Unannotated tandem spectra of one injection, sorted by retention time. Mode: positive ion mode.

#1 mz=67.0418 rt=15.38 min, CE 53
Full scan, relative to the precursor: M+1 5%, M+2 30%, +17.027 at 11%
51.3443 <54> 52.3844 <54> 53.5240 <57> 56.8570 <60> 67.0420 <100>

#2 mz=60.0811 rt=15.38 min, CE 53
60.0447 <8> 60.0560 <1> 60.0811 <100>

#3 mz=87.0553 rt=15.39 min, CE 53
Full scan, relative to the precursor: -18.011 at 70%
58.0004 <6> 59.9158 <7> 87.0555 <100>

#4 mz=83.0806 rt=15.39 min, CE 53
52.9033 <78> 53.6700 <75> 53.8671 <72> 62.2771 <71> 62.7757 <81> 64.2378 <100> 65.5412 <90> 66.5826 <82> 68.5966 <81>

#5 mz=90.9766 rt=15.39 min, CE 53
50.0155 <99> 51.2349 <65> 53.8075 <70> 53.9678 <65> 59.4221 <65> 60.4187 <72> 73.0842 <100> 73.2383 <87> 80.4314 <85>

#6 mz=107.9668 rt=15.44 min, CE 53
92.0014 <100> 94.0490 <47>

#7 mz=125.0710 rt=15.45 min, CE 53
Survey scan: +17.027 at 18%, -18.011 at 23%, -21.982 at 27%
50.9442 <26> 64.0039 <35> 91.9998 <44> 122.0769 <50> 125.0713 <100>

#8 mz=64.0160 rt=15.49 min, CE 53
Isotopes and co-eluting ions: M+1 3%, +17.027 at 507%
50.4601 <44> 64.0186 <100>

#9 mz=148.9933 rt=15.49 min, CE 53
51.2229 <70> 54.7256 <77> 59.4834 <62> 69.2836 <80> 80.1155 <73> 103.4890 <100> 125.5562 <77>

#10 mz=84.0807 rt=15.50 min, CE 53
53.9794 <22> 84.0808 <100>

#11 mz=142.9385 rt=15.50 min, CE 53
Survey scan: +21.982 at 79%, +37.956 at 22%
61.0287 <100> 88.9641 <52> 92.0025 <72> 102.0915 <54> 104.9740 <49>

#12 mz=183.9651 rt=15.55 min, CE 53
61.8892 <43> 64.9453 <35> 65.9624 <40> 80.9135 <46> 81.1056 <44> 86.0968 <84> 92.0036 <54> 98.9844 <100> 125.0007 <83> 155.0405 <49>

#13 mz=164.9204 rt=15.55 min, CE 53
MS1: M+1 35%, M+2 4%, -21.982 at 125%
50.6440 <73> 51.7886 <85> 71.5795 <97> 74.0732 <75> 82.9454 <100> 135.0466 <90>

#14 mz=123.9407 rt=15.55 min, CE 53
50.9183 <50> 52.0104 <67> 92.0041 <100>

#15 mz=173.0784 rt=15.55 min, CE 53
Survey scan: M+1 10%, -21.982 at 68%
67.2082 <31> 79.7326 <31> 88.2392 <32> 92.0048 <41> 161.6983 <32> 173.0789 <100>

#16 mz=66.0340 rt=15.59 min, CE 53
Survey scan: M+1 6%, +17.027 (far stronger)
53.3660 <3> 58.7528 <4> 66.0341 <100>

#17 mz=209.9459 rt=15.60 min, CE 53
50.7774 <59> 53.5705 <72> 69.7294 <68> 75.8245 <68> 92.0035 <100> 140.2805 <92> 193.6013 <93>

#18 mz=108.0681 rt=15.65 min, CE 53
51.1976 <92> 59.1432 <100>

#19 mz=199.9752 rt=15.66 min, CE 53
52.6060 <76> 54.1110 <78> 59.5362 <81> 69.8908 <96> 84.4937 <95> 91.2292 <100> 97.5748 <95> 111.7337 <90> 130.0508 <95>

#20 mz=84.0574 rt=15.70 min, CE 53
56.0499 <49> 84.0559 <100>

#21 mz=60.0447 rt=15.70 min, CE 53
60.0447 <7> 60.0560 <1> 60.0811 <100>

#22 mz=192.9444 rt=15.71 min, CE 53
54.1205 <73> 72.1728 <80> 82.5988 <73> 92.0032 <95> 109.4037 <74> 154.8047 <100> 170.3289 <81> 184.9907 <73>

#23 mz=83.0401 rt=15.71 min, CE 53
58.4519 <100>

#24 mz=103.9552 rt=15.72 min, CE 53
58.0654 <81> 60.0813 <100> 62.0605 <53> 86.0603 <67>

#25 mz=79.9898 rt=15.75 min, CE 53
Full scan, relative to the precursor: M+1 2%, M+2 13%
52.8024 <97> 55.2220 <88> 61.1227 <100> 65.2919 <82> 66.6472 <88> 71.7323 <90> 74.2647 <90>

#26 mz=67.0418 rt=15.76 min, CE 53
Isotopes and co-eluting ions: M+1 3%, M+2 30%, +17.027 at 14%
66.0340 <61> 67.0293 <100>

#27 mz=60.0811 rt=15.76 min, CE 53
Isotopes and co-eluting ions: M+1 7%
60.0447 <9> 60.0560 <2> 60.0811 <100>

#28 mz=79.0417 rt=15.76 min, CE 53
52.0186 <100> 53.0025 <6> 58.1111 <4> 59.6859 <5> 61.0108 <5> 63.9981 <26> 69.0891 <4> 70.5427 <4> 79.0418 <5>

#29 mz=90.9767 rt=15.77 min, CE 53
57.5807 <43> 64.3643 <47> 71.0684 <39> 73.0845 <100>

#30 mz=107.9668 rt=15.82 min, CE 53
83.9802 <46> 92.0035 <100> 105.0751 <45>

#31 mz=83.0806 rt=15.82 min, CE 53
50.2603 <76> 61.7842 <99> 62.4411 <71> 65.9746 <98> 67.5560 <87> 68.7149 <80> 71.1918 <81> 74.2614 <88> 76.6769 <100>

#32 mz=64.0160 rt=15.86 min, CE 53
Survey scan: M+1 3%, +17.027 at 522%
52.0703 <37> 64.0186 <100>

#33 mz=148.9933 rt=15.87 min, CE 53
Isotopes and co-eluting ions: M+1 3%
64.9188 <87> 86.0744 <92> 121.0390 <95> 125.0520 <100>

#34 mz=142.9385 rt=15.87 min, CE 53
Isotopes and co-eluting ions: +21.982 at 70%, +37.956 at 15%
56.1885 <58> 61.0286 <100> 64.8943 <59> 109.5301 <76> 138.7056 <63> 139.2309 <64>

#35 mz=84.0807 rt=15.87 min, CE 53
56.0498 <18> 84.0808 <100>

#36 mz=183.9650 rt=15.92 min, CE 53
86.0967 <100> 98.9844 <91> 103.0711 <43> 103.9328 <47> 113.0622 <45> 159.0665 <46>

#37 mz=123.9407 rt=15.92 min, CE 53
83.0607 <100> 92.0055 <86>

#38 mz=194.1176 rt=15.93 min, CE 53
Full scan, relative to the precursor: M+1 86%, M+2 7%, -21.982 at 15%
58.0654 <13> 92.0014 <25> 93.9634 <17> 95.0489 <18> 107.0493 <100> 125.0833 <17> 135.0445 <75> 194.1178 <83>

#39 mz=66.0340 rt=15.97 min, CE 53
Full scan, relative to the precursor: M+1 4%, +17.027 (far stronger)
62.0299 <4> 66.0341 <100>

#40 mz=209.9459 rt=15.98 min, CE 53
87.0438 <65> 92.0016 <100> 92.0266 <67> 127.0725 <76> 142.1257 <91>

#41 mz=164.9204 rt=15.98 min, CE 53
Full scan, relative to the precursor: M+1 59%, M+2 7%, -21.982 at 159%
57.4334 <70> 63.1344 <75> 83.7309 <77> 136.6021 <82> 148.2280 <82> 156.8611 <85> 158.3239 <100>

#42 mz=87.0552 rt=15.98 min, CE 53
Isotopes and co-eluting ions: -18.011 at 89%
53.3814 <6> 55.3975 <7> 57.5961 <7> 58.5200 <8> 77.2109 <8> 87.0555 <100>

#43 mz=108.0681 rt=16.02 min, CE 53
67.0419 <100> 106.1044 <100>

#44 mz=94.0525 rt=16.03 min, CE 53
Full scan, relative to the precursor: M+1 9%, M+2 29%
52.0185 <100> 82.1132 <72> 94.0523 <68>

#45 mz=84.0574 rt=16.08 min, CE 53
57.0686 <64> 69.9648 <54> 84.0557 <100>

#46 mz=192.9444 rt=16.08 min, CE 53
60.5235 <85> 68.3961 <87> 92.9604 <91> 93.7589 <94> 133.3341 <100>

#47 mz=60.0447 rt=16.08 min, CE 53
60.0447 <9> 60.0561 <1> 60.0811 <100>

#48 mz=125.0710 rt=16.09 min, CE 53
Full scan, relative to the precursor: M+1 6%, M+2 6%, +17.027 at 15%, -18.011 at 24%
52.0515 <19> 83.0604 <31> 103.1191 <23> 125.0711 <100>

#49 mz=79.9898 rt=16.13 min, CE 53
69.2152 <100>

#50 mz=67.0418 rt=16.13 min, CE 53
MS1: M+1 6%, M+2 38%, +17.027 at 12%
66.0340 <60> 67.0293 <100> 67.4237 <7>

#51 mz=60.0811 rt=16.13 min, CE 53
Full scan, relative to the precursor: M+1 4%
60.0447 <8> 60.0811 <100>

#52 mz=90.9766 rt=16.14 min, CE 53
51.6579 <42> 73.0844 <100> 84.1535 <43>

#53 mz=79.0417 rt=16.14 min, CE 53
51.5620 <5> 52.0186 <100> 63.9980 <20> 79.0417 <15>

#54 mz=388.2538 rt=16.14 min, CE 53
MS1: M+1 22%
55.9960 <32> 72.0561 <35> 89.0596 <77> 92.0003 <67> 92.0053 <59> 106.8611 <44> 128.0170 <45> 247.2778 <37> 356.1259 <44> 371.2268 <100> 388.2520 <63>

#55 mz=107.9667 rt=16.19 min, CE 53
51.7221 <77> 57.4512 <72> 89.6195 <72> 92.0002 <100>

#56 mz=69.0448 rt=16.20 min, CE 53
53.8207 <3> 55.4568 <3> 57.6467 <3> 69.0449 <100>

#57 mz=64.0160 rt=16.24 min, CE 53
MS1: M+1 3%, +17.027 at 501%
53.6977 <41> 64.0182 <100>

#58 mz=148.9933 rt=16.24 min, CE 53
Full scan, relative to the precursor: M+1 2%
72.1309 <91> 91.3895 <97> 107.9675 <89> 128.1802 <100>

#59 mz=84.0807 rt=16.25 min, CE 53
56.0499 <28> 84.0808 <100>

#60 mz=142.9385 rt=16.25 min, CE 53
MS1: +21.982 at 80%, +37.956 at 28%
61.0286 <100> 61.9831 <65> 63.0111 <64> 102.0912 <82> 111.8769 <78>

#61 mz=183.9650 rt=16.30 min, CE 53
75.8879 <30> 86.0965 <47> 92.0062 <37> 98.9843 <100> 124.9997 <37>

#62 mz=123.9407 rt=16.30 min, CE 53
58.7338 <77> 71.4827 <89> 85.3681 <91> 92.0037 <100> 97.1960 <96> 105.6076 <95>

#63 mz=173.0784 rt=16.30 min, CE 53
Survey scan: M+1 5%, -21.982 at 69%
51.4142 <25> 59.1920 <28> 69.3284 <27> 92.0048 <37> 100.6011 <33> 112.4885 <34> 141.9842 <35> 155.7769 <31> 173.0781 <100>

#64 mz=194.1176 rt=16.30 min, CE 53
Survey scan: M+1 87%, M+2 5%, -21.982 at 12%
58.0655 <27> 76.8854 <17> 95.0491 <21> 107.0493 <96> 135.0445 <87> 146.0993 <19> 149.0599 <27> 194.1174 <100>

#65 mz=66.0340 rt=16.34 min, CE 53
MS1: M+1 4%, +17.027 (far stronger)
55.9881 <3> 66.0340 <100>

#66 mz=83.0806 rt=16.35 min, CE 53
62.4254 <100> 76.1042 <100> 79.9692 <94>

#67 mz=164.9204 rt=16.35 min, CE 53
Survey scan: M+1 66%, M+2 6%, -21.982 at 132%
60.4102 <74> 83.4949 <100>

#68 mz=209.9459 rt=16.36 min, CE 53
76.5288 <57> 83.2477 <48> 86.7030 <87> 92.0035 <100> 123.0113 <55> 124.1430 <63>

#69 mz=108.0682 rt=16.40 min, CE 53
86.2117 <94> 101.4461 <100>

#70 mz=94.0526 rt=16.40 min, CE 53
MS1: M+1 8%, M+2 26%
52.0185 <70> 68.6795 <70> 75.4739 <68> 81.4928 <72> 84.6878 <58> 94.0526 <100>

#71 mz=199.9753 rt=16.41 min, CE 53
51.7576 <71> 52.5214 <65> 90.2610 <72> 131.6694 <80> 135.9637 <89> 171.0566 <100> 196.6378 <95>

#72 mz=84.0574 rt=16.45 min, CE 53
56.0498 <100> 63.0854 <58> 79.0267 <66> 84.0560 <94>

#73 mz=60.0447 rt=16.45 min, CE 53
60.0447 <6> 60.0560 <1> 60.0811 <100>

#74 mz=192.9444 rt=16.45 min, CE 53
57.3702 <79> 93.8735 <89> 144.2264 <100>

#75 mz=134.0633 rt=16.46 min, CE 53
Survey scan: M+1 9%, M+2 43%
52.9264 <17> 59.9907 <31> 69.9913 <16> 85.9488 <19> 88.0219 <22> 102.8987 <19> 131.1694 <24> 134.0633 <100>

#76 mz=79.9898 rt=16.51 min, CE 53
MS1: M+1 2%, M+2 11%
57.8965 <89> 61.1840 <94> 65.2034 <100> 66.5061 <94> 70.3044 <100> 75.4128 <95>

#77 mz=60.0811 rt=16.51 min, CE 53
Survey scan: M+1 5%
60.0447 <6> 60.0558 <1> 60.0811 <100>

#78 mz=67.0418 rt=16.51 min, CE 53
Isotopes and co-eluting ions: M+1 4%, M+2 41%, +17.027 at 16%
66.0341 <71> 67.0293 <100>

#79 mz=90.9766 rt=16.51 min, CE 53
50.0155 <59> 56.0375 <48> 73.0844 <100>

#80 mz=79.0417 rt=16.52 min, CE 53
52.0186 <100> 60.9058 <5> 63.9980 <26> 65.3610 <5> 71.0859 <5> 73.5939 <5> 79.0416 <11>

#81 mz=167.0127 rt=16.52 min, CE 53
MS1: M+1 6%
50.8595 <64> 53.3533 <71> 63.5817 <67> 69.2263 <74> 92.0033 <100> 98.7740 <81> 114.1961 <71> 138.6946 <80> 147.5806 <85> 156.7610 <85>

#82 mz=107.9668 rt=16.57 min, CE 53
68.0748 <80> 85.0741 <80> 88.0111 <100> 92.8584 <100>

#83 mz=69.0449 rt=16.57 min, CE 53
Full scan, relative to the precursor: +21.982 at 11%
62.9554 <2> 66.2494 <3> 69.0449 <100>

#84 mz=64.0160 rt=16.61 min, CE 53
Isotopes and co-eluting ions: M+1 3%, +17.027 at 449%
51.4673 <61> 61.4104 <71> 64.0184 <100>

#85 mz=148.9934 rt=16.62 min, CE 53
52.5688 <84> 57.4988 <69> 65.0831 <78> 84.1554 <100> 98.8271 <88> 100.5353 <86> 102.6869 <82> 107.9669 <85>

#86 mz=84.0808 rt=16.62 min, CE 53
59.9981 <16> 84.0809 <100>

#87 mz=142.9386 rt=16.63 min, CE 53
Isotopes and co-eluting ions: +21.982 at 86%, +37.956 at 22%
50.6792 <51> 55.8695 <45> 61.0288 <100> 64.1165 <53> 76.4554 <52> 120.1205 <56>

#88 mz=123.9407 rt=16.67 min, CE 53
59.9198 <100> 66.9731 <82> 92.0015 <97>

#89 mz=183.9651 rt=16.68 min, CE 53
71.0731 <49> 86.0965 <100> 98.9843 <51> 111.8506 <49>

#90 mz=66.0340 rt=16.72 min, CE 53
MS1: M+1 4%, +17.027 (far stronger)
61.6190 <4> 66.0341 <100>

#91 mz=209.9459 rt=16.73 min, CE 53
62.0080 <63> 92.0022 <100> 166.8451 <82> 199.1699 <63> 208.2523 <65>

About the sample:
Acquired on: Thermo Q Exactive Orbitrap
This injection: run type: blank
Title: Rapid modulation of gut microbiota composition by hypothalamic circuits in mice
